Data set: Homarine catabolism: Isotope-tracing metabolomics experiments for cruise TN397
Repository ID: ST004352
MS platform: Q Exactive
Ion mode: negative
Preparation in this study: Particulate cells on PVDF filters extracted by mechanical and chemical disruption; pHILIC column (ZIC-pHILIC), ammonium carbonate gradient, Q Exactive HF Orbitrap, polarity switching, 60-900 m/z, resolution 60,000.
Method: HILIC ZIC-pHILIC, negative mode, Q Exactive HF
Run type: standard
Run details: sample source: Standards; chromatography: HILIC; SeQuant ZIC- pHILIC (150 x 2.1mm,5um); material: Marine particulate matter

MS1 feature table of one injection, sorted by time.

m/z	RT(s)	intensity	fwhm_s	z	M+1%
202.0731	226	1.7e5	47	-	-
200.0938	226	1.6e5	12	-	-
158.0464	226	1.6e5	7	-	-
204.0887	226	1.6e5	15	-	-
216.0890	226	1.5e5	10	-	-
213.0891	226	1.5e5	13	-	-
117.0197	226	1.4e5	9	-	-
188.0935	226	1.4e5	6	-	-
225.0892	226	1.4e5	28	-	-
151.0617	226	1.3e5	6	-	-
137.0459	226	1.3e5	12	-	-
201.0779	226	1.2e5	23	-	-
156.0559	226	1.2e5	7	-	-
117.0448	226	1.1e5	7	-	-
174.0667	226	1.1e5	21	-	-
228.0890	226	1.1e5	7	-	-
139.0504	226	1.1e5	12	-	-
110.0714	226	1.1e5	5	-	-
201.0887	226	1.1e5	12	-	-
149.0825	226	1.0e5	10	-	-
179.0569	226	1.0e5	5	-	-
176.0573	226	1.0e5	4	-	-
114.9352	226	1.0e5	30	-	-
146.0463	226	9.9e4	11	-	-
164.0458	226	9.3e4	40	-	-
93.0196	226	9.2e4	9	-	-
169.0513	226	9.1e4	27	-	-
199.0735	226	8.7e4	41	-	-
100.0029	226	8.5e4	16	-	-
126.0662	226	7.5e4	7	-	-
218.1047	226	6.0e4	6	-	-
227.1051	226	5.9e4	9	-	-
149.0541	226	5.2e4	15	-	-
221.1546	226	4.8e4	27	-	-
187.0982	226	4.3e4	9	-	-
86.0236	227	4.1e5	126	-	-
84.0080	227	2.2e5	160	-	-
154.0866	227	1.2e5	40	-	-
63.9994	227	1.1e5	225	-	-
76.9869	228	4.3e5	4	-	-
161.0826	228	2.6e5	20	-	-
123.0078	228	1.6e5	11	-	-
122.0714	228	1.4e5	16	-	-
188.0574	228	1.2e5	27	-	-
84.0273	228	1.2e5	12	-	-
61.0270	228	1.1e5	30	-	-
150.0301	228	1.1e5	18	-	-
187.0733	228	9.9e4	17	-	-
147.0304	228	9.7e4	19	-	-
94.0036	228	9.2e4	13	-	-
72.9919	228	9.1e4	79	-	-
80.0242	228	8.2e4	19	-	-
178.0617	228	8.1e4	10	-	-
243.0999	228	7.8e4	23	-	-
131.0435	228	7.1e4	9	-	-
129.0296	228	5.2e4	6	-	-
107.0605	228	4.6e4	18	-	-
115.0138	228	4.6e4	23	-	-
95.0127	229	1.4e5	13	-	-
151.0028	229	1.4e5	9	-	-
172.9573	229	9.2e4	13	-	-
61.9982	230	1.5e5	49	-	-
191.0933	230	9.9e4	16	-	-
211.0736	230	9.8e4	17	-	-
166.9980	230	7.8e4	8	-	-
226.9297	230	5.6e4	21	-	-
67.0289	232	3.2e5	85	-	-
164.0823	232	1.3e5	29	-	-
176.0824	232	8.7e4	57	-	-
93.0276	232	7.7e4	21	-	-
176.0572	232	6.7e4	5	-	-
191.0570	232	5.8e4	19	-	-
74.0236	233	3.7e5	51	-	-
293.1764	233	5.7e4	32	-	-
92.0260	234	6.8e4	6	-	-
95.9750	234	5.6e4	16	-	-
123.9843	234	5.6e4	9	-	-
147.0556	234	4.4e4	10	-	-
128.0344	236	5.7e4	38	-	-
96.0192	236	5.2e4	5	-	-
151.0392	236	4.7e4	7	-	-
117.0192	237	9.8e4	12	-	-
248.7664	237	9.2e4	6	-	-
105.9826	237	7.6e4	7	-	-
164.0569	237	4.9e4	7	-	-
152.0380	238	1.4e5	5	-	-
109.9948	241	2.1e5	8	-	-
108.9355	241	1.1e5	6	-	-
81.9520	241	1.1e5	15	-	-
320.0847	241	1.0e5	19	-	-
96.0444	241	8.7e4	35	-	-
134.0463	241	6.9e4	18	-	-
172.0703	241	5.4e4	5	-	-
336.3278	242	7.0e4	31	-	-
103.0291	242	5.1e4	22	-	-
240.9822	243	1.1e5	15	-	-
219.0003	243	6.8e4	10	-	-
134.0715	243	3.1e5	35	-	-
173.0826	243	2.7e5	54	-	-
166.0617	243	1.2e5	20	-	-
125.0711	243	8.6e4	47	-	-
149.0541	243	8.2e4	17	-	-
199.0621	243	6.9e4	7	-	-
101.0346	243	6.6e4	37	-	-
182.0466	243	6.4e4	19	-	-
137.0541	243	5.3e4	13	-	-
311.1692	243	5.2e4	5	-	-
237.0893	243	4.5e4	5	-	-
76.0028	244	1.4e5	35	-	-
208.9215	245	1.8e5	13	-	-
214.0805	245	9.2e4	17	-	-
61.0272	246	1.3e5	22	-	-
155.0355	246	8.9e4	48	-	-
147.0556	246	6.6e4	36	-	-
80.9157	246	6.0e4	24	-	-
123.9854	246	3.9e4	6	-	-
198.0782	247	2.1e5	29	-	-
119.0605	247	2.0e5	29	-	-
109.9949	247	1.9e5	6	-	-
133.0398	247	1.5e5	39	-	-
183.0672	247	1.1e5	46	-	-
158.0716	247	1.0e5	63	-	-
187.0815	247	7.1e4	9	-	-
282.9619	247	6.5e4	9	-	-
117.0910	247	6.4e4	16	-	-
148.0873	248	4.4e4	5	-	-
89.0134	249	2.6e5	43	-	-
117.0197	249	1.1e5	17	-	-
96.9590	249	8.5e4	17	-	-
143.0355	249	8.2e4	36	-	-
336.3279	249	7.7e4	18	-	-
180.0774	249	5.8e4	14	-	-
148.0702	249	5.0e4	8	-	-
112.0143	249	4.5e4	16	-	-
114.0551	250	5.2e4	15	-	-
71.0127	251	8.4e4	114	-	-
152.0822	251	5.0e4	6	-	-
134.0545	251	5.0e4	17	-	-
107.0604	251	4.1e4	8	-	-
61.9864	252	1.0e5	32	-	-
96.0192	252	5.4e4	14	-	-
116.9334	252	4.6e4	6	-	-
119.0354	253	1.0e5	40	-	-
203.0934	253	9.0e4	17	-	-
171.1384	253	7.5e4	28	-	-
200.0574	253	7.2e4	8	-	-
154.0614	253	7.2e4	14	-	-
164.0571	253	5.5e4	13	-	-
243.0998	253	5.5e4	15	-	-
132.0194	253	5.3e4	6	-	-
242.1046	253	5.1e4	8	-	-
248.9000	253	3.7e4	8	-	-
142.0402	253	8.8e4	37	-	-
115.0292	254	1.2e5	39	-	-
213.0892	254	1.2e5	27	-	-
187.0733	254	9.7e4	14	-	-
178.0617	254	6.1e4	34	-	-
139.0616	254	5.3e4	7	-	-
109.9410	254	4.7e4	15	-	-
132.0387	254	4.5e4	16	-	-
189.0891	254	3.9e4	4	-	-
129.0548	255	6.0e4	12	-	-
100.0030	255	5.6e4	8	-	-
199.1700	255	5.1e4	22	-	-
82.0480	255	4.4e4	7	-	-
164.0652	256	6.3e4	17	-	-
95.9750	256	5.2e4	24	-	-
176.0572	257	7.5e4	33	-	-
83.0433	257	7.2e4	33	-	-
230.1048	257	6.9e4	30	-	-
112.0587	257	4.6e4	11	-	-
222.9699	257	4.5e4	18	-	-
135.0384	257	4.5e4	5	-	-
227.2019	257	4.4e4	5	-	-
214.0807	258	8.5e4	14	-	-
108.0445	258	4.6e4	8	-	-
172.9573	259	1.1e5	9	-	-
150.0301	259	7.1e4	24	-	-
239.1399	259	6.3e4	12	-	-
123.0078	259	6.0e4	18	-	-
228.0697	259	5.9e4	22	-	-
139.9373	259	4.7e4	22	-	-
123.9433	259	4.2e4	13	-	-
221.1546	260	4.7e4	14	-	-
166.0615	261	8.3e4	5	-	-
117.0193	261	8.0e4	10	-	-
61.0362	262	1.1e5	18	-	-
93.0447	262	9.7e4	36	-	-
108.0323	262	4.4e4	14	-	-
186.0780	263	3.8e5	139	-	-
108.0192	263	2.6e5	30	-	-
104.0243	263	1.8e5	55	-	-
146.0545	263	8.5e4	35	-	-
80.0243	263	7.2e4	23	-	-
151.0505	263	5.2e4	16	-	-
97.0032	263	5.0e4	11	-	-
94.0035	264	7.6e4	24	-	-
137.0540	264	6.6e4	16	-	-
213.0736	264	9.5e4	5	-	-
61.0431	264	6.5e4	6	-	-
